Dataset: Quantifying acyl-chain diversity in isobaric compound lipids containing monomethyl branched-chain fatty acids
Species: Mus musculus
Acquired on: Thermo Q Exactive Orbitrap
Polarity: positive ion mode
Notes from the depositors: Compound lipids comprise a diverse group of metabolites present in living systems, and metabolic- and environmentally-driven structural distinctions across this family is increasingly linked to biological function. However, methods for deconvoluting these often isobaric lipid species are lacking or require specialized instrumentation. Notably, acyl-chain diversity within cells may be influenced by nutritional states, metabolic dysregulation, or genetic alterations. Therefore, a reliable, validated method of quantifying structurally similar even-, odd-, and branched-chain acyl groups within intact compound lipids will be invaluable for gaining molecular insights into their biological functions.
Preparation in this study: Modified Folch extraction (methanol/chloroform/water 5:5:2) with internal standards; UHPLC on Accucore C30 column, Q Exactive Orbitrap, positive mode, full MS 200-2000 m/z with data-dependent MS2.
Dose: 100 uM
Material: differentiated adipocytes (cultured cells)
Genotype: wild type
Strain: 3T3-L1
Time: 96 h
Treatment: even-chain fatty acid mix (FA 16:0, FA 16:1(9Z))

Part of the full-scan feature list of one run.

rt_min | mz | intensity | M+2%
31.78 | 820.7381 | 9.0e5 | -
31.78 | 848.7695 | 7.7e5 | -
31.78 | 850.7843 | 5.8e5 | 26
31.78 | 834.7533 | 3.7e5 | -
31.78 | 876.8006 | 3.2e5 | -
31.78 | 808.7378 | 3.0e5 | -
31.78 | 836.7688 | 3.0e5 | 30
31.78 | 794.7219 | 2.7e5 | -
31.78 | 862.7841 | 2.3e5 | -
31.78 | 878.8145 | 1.8e5 | -
31.78 | 874.7855 | 1.7e5 | -
31.78 | 796.7369 | 1.7e5 | -
31.78 | 810.7530 | 1.7e5 | -
31.79 | 846.7538 | 3.4e5 | -
31.79 | 818.7224 | 2.9e5 | -
31.79 | 806.7224 | 2.0e5 | -
31.83 | 822.7531 | 1.2e6 | -
31.83 | 820.7380 | 9.7e5 | -
31.83 | 848.7690 | 8.1e5 | -
31.83 | 850.7841 | 6.6e5 | -
31.83 | 808.7378 | 3.8e5 | -
31.83 | 818.7222 | 3.6e5 | -
31.83 | 846.7533 | 3.3e5 | -
31.83 | 794.7217 | 3.0e5 | -
31.83 | 835.7569 | 2.3e5 | -
31.83 | 837.7729 | 2.3e5 | -
31.83 | 862.7843 | 2.2e5 | -
31.83 | 792.7066 | 2.0e5 | -
31.83 | 796.7369 | 1.9e5 | -
31.83 | 874.7845 | 1.9e5 | -
31.83 | 810.7514 | 1.8e5 | -
31.91 | 876.8012 | 3.0e5 | -
31.91 | 878.8146 | 2.1e5 | -
31.91 | 809.7409 | 1.8e5 | -
